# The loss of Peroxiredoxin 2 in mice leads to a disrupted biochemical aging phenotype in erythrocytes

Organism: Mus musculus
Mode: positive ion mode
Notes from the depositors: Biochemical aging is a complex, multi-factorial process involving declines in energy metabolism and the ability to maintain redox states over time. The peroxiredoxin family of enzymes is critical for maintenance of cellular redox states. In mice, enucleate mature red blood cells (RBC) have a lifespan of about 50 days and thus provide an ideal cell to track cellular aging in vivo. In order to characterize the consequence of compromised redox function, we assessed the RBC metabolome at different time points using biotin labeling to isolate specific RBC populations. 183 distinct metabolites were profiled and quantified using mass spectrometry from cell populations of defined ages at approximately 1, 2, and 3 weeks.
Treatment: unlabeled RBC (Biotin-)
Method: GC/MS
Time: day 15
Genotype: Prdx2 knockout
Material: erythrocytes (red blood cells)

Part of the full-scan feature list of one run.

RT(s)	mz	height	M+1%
602	104.1	7.2e4	-
602	190.2	7.1e4	-
602	56.1	6.9e4	-
602	105.0	6.8e4	-
602	214.2	6.8e4	-
602	153.0	6.5e4	-
602	240.1	6.4e4	-
602	164.3	6.3e4	-
603	99.3	1.4e5	-
603	159.1	8.0e4	-
603	595.2	7.2e4	-
604	206.1	8.7e4	-
605	265.2	2.7e5	25
605	280.3	1.4e5	-
605	264.5	1.0e5	-
606	206.0	6.5e4	-
607	241.1	1.6e5	-
607	229.2	1.3e5	-
607	256.3	7.7e4	-
607	148.1	7.2e4	-
607	242.3	6.6e4	27
607	271.2	6.5e4	-
607	273.3	8.4e4	-
607	149.2	8.0e4	-
607	272.5	6.9e4	-
607	274.2	6.3e4	-
608	200.1	1.2e5	-
608	216.4	1.2e5	-
608	175.1	1.1e5	-
608	133.1	9.2e4	-
608	214.3	8.6e4	-
608	128.1	8.5e4	-
608	59.1	8.2e4	-
608	102.1	8.0e4	-
608	130.1	7.6e4	-
608	215.9	1.1e5	-
608	146.2	1.1e5	-
608	214.0	9.6e4	-
608	172.3	8.8e4	-
608	140.3	8.6e4	-
608	86.2	7.9e4	-
610	256.2	1.8e5	-
610	257.3	7.8e4	-
610	158.1	7.8e4	-
610	70.1	6.6e4	-
610	142.1	2.2e5	15
610	141.2	1.1e5	-
610	133.2	7.0e4	-
610	156.0	6.7e4	-
611	209.0	7.6e4	-
611	78.1	6.6e4	-
612	191.1	9.3e4	-
612	217.3	9.1e4	-
612	148.2	7.2e4	-
612	76.0	6.3e4	-
613	77.0	8.2e4	-
614	146.7	2.0e5	-
614	75.3	1.0e5	-
616	281.0	1.4e5	-
617	146.6	1.1e5	-
618	281.3	9.4e4	-
618	148.1	8.5e4	-
618	282.2	8.3e4	27
620	209.2	7.0e4	-
620	208.1	1.2e5	-
620	285.4	1.3e5	-
620	117.2	9.4e4	-
620	145.4	6.4e4	-
621	129.1	7.9e4	-
621	281.2	9.2e4	-
622	72.2	7.2e4	-
624	133.0	8.4e4	-
625	329.0	7.5e4	28
625	327.1	1.5e5	-
625	405.1	1.4e5	-
625	406.2	7.1e4	38
625	156.1	1.4e5	-
626	281.3	8.8e4	-
626	74.7	9.8e4	-
627	149.1	1.2e5	-
627	280.8	6.9e4	-
628	264.2	1.1e5	-
628	265.3	7.4e4	-
628	86.1	7.0e4	-
628	206.0	6.5e4	-
628	209.1	8.3e4	-
628	146.3	7.3e4	-
629	281.2	8.2e4	22
630	69.1	9.0e4	-
630	146.8	2.0e5	-
631	428.4	1.9e5	44
631	187.2	9.5e4	-
631	188.1	2.7e5	-
631	518.4	1.9e5	29
631	72.0	1.5e5	-
631	148.2	1.0e5	-
631	430.2	7.7e4	31
631	131.0	7.1e4	-
631	217.1	7.0e4	-
631	174.1	1.3e5	-
631	189.2	9.3e4	-
631	133.1	7.7e4	-
632	206.3	6.5e4	-
632	191.1	8.6e4	-
632	205.7	7.2e4	-
635	280.9	6.5e4	-
636	146.3	6.7e4	-
636	98.1	8.6e4	-
636	90.5	2.3e5	-
636	104.1	1.5e5	-
636	117.0	1.1e5	-
636	79.0	1.0e5	-
636	70.3	9.1e4	-
636	103.0	8.9e4	-
637	105.0	2.8e5	-
637	133.1	2.8e5	-
637	55.1	2.5e5	-
637	65.1	1.8e5	-
637	90.1	1.6e5	-
637	78.1	1.5e5	-
637	77.1	1.4e5	-
637	56.1	1.3e5	-
637	106.0	1.2e5	-
637	69.2	1.1e5	-
637	119.1	1.1e5	-
637	89.2	1.0e5	-
637	71.0	9.7e4	-
637	134.1	7.9e4	-
637	120.1	6.3e4	-
637	75.1	1.7e5	-
637	117.3	7.4e4	-
638	74.6	6.6e4	-
639	72.5	1.3e5	-
641	149.2	6.5e4	-
642	132.7	6.3e4	-
643	193.1	1.0e5	-
643	208.1	1.3e5	-
644	58.4	1.5e5	-
644	70.9	1.1e5	-
644	70.0	7.5e4	-
644	212.0	6.5e4	-
644	129.1	2.9e5	-
644	155.2	2.8e5	-
644	202.2	2.8e5	-
644	148.1	2.6e5	-
644	114.1	2.5e5	-
644	132.1	2.1e5	-
644	172.0	2.0e5	-
644	112.1	1.9e5	-
644	201.3	1.9e5	-
644	142.2	1.8e5	-
644	186.2	1.7e5	-
644	191.2	1.6e5	19
644	219.1	1.5e5	-
644	130.8	1.4e5	-
644	215.2	1.4e5	-
644	217.2	1.4e5	-
644	170.0	1.3e5	-
644	329.2	1.3e5	-
644	84.2	1.3e5	-
644	216.1	1.2e5	-
644	149.1	1.2e5	-
644	113.1	1.2e5	-
644	116.1	1.2e5	-
644	126.1	1.2e5	-
644	160.2	1.2e5	-
644	145.2	1.1e5	-
644	103.1	1.1e5	-
644	314.3	1.1e5	-
644	101.0	1.0e5	-
644	55.1	1.0e5	-
644	87.2	1.0e5	-
644	85.2	1.0e5	-
644	220.2	1.0e5	-
644	69.2	1.0e5	-
644	434.1	9.4e4	-
644	213.1	9.1e4	-
644	204.1	9.0e4	-
644	67.1	8.8e4	-
644	124.2	8.6e4	-
644	56.1	8.2e4	-
644	82.2	8.2e4	-
644	203.3	8.0e4	-
644	151.1	7.5e4	-
644	227.3	7.5e4	-
644	57.0	7.0e4	-
644	161.1	6.7e4	-
644	313.2	6.6e4	-
644	141.2	6.5e4	-
644	89.1	6.4e4	-
645	140.1	2.5e5	-
645	102.1	2.3e5	-
645	131.2	2.1e5	-
645	117.1	1.8e5	-
645	127.5	1.4e5	-
645	77.1	1.1e5	-
645	190.3	8.6e4	-
645	95.4	7.5e4	-
645	138.2	6.6e4	-
646	147.3	2.0e5	-
647	281.1	1.2e5	-
647	221.2	6.8e4	24
647	74.1	1.0e5	-
647	206.1	9.1e4	-
648	243.2	7.8e4	-
648	55.2	7.4e4	-
648	117.0	6.7e4	-
648	206.7	2.1e5	-
649	77.1	6.5e4	-
649	205.3	6.3e4	-
650	218.2	1.6e5	-
650	208.2	1.2e5	-
650	218.5	6.7e4	-
650	191.1	9.3e4	-
651	96.0	6.6e4	-
651	133.1	7.7e4	-
651	205.3	7.2e4	-
653	299.3	9.8e4	-
653	298.9	6.5e4	-
654	206.8	1.7e5	-
654	190.8	6.6e4	-
655	69.1	7.0e4	-
656	132.9	7.7e4	-
657	298.9	7.6e4	-
657	299.2	9.9e4	-
657	191.1	8.9e4	-
658	148.4	7.5e4	-
658	281.1	9.3e4	-
658	217.2	7.0e4	-
658	149.1	1.6e5	-
658	72.5	9.6e4	-
658	148.2	6.7e4	-
660	74.5	8.3e4	-
661	208.4	7.0e4	-
662	77.1	7.8e4	-
663	86.2	7.4e4	-
665	134.2	7.5e4	-
665	208.9	7.5e4	-
665	95.3	7.2e4	-
666	221.1	6.3e4	-
668	96.1	8.2e4	-
668	217.3	8.1e4	-
668	146.4	9.3e4	-
669	148.1	8.1e4	-
672	75.1	1.5e5	-
673	76.8	7.5e4	-
674	205.8	6.8e4	-
675	299.3	9.1e4	-
675	209.1	8.2e4	-
676	96.1	8.6e4	-
676	191.1	7.1e4	-
676	206.5	6.7e4	-
676	117.0	7.0e4	-
677	146.1	6.5e4	-
677	148.2	7.7e4	-
679	86.1	1.9e5	-
680	146.5	9.7e4	-
681	206.4	1.2e5	-
682	115.9	1.5e5	-
682	148.1	9.0e4	-
682	86.2	8.0e4	-
682	115.0	7.3e4	-
682	191.2	6.7e4	-
682	118.1	2.6e5	-
682	69.1	2.1e5	-
682	72.0	1.9e5	-
682	57.1	1.7e5	-
682	56.1	1.1e5	-
682	285.4	1.0e5	17
682	328.4	9.5e4	-
682	201.4	9.5e4	-
682	119.1	8.5e4	-
682	281.4	7.1e4	-
682	83.2	7.0e4	-
682	128.2	6.9e4	-
682	299.1	6.6e4	-
682	84.2	6.5e4	-
682	95.1	6.4e4	-
682	70.1	6.3e4	-
682	133.1	1.3e5	-
682	187.0	9.1e4	-
682	97.1	8.5e4	-
682	98.1	8.2e4	-
682	93.1	6.8e4	-
682	54.5	6.7e4	-
684	265.1	6.5e4	-
684	97.0	7.5e4	-
685	72.3	8.4e4	-
685	208.1	1.4e5	-
687	299.2	6.9e4	23
688	281.1	8.9e4	-
688	74.1	8.3e4	-
688	221.1	8.1e4	-
688	355.1	7.2e4	-
690	75.5	6.5e4	-
690	205.3	6.4e4	-
691	299.0	8.8e4	-
692	72.1	8.3e4	-
693	206.4	1.4e5	-
693	69.1	8.2e4	-
693	145.3	6.3e4	-
693	265.2	2.9e5	30
693	129.0	2.4e5	-
693	205.2	1.8e5	-
693	304.2	1.5e5	-
693	216.1	1.4e5	-
693	206.1	1.2e5	-
693	221.2	1.1e5	-
693	103.1	1.1e5	-
693	303.4	1.1e5	-
693	291.4	8.8e4	-
693	189.3	7.5e4	-
693	190.4	2.0e5	-
693	133.2	1.9e5	16
693	146.2	1.8e5	-
693	367.3	1.0e5	32
693	131.1	1.0e5	-
693	300.2	7.1e4	-
693	59.1	6.9e4	-
693	317.4	6.8e4	-
693	432.3	6.4e4	-
695	209.2	8.3e4	-
695	299.3	1.0e5	-
696	96.1	7.7e4	-
697	103.2	6.6e4	-
697	106.0	1.1e5	-
697	70.1	9.5e4	-
697	148.1	8.7e4	-
697	80.2	7.1e4	-
698	55.1	3.1e5	-
698	104.1	2.8e5	-
698	71.1	2.7e5	-
698	273.7	2.1e5	-
698	90.0	2.0e5	-
698	119.2	1.9e5	13
698	56.2	1.7e5	-
698	77.1	1.6e5	-
698	78.1	1.5e5	-
698	134.1	1.3e5	-
698	106.2	1.2e5	-
698	72.1	1.0e5	-
698	85.1	9.3e4	-
698	102.8	9.3e4	-
698	65.2	9.0e4	-
698	115.0	7.8e4	-
698	79.1	7.7e4	-
698	74.1	7.4e4	-
698	97.2	6.3e4	-
698	117.1	1.4e5	-
698	146.5	1.1e5	-
698	68.6	9.1e4	-
699	75.2	1.6e5	-
699	76.7	7.0e4	-
699	209.1	8.0e4	-
701	146.6	7.2e4	-
701	146.1	8.9e4	-
702	193.1	7.4e4	-
704	209.1	8.2e4	-
705	191.2	7.6e4	-
705	281.1	1.4e5	-
706	77.1	8.6e4	-
706	133.1	6.6e4	-
706	193.2	6.5e4	-
706	206.1	7.6e4	-
709	209.2	7.6e4	-
709	74.7	1.3e5	-
710	327.4	9.4e4	30
712	76.9	7.1e4	-
712	281.1	1.4e5	-
713	190.9	7.3e4	-
713	209.2	7.5e4	-
713	77.3	6.7e4	-
715	96.1	6.7e4	-
715	146.3	8.7e4	-
715	131.1	7.5e4	-
716	387.2	2.6e5	-
716	133.0	1.4e5	-
716	209.1	1.1e5	-
716	212.0	1.1e5	-
716	283.2	8.5e4	33
716	341.2	7.9e4	-
716	193.1	7.2e4	-
716	243.2	6.7e4	-
716	385.3	6.4e4	-
716	315.2	2.0e5	-
716	72.4	1.5e5	-
716	298.1	1.4e5	-
716	369.1	1.3e5	-
716	225.1	1.3e5	-
716	227.1	9.4e4	-
716	77.2	8.8e4	-
716	213.1	8.3e4	-
716	210.1	6.7e4	-
716	253.1	6.5e4	-
716	217.1	6.3e4	-
716	191.0	7.9e4	-
716	216.9	6.9e4	-
717	205.2	6.9e4	-
717	148.0	7.5e4	-
718	56.1	1.2e5	-
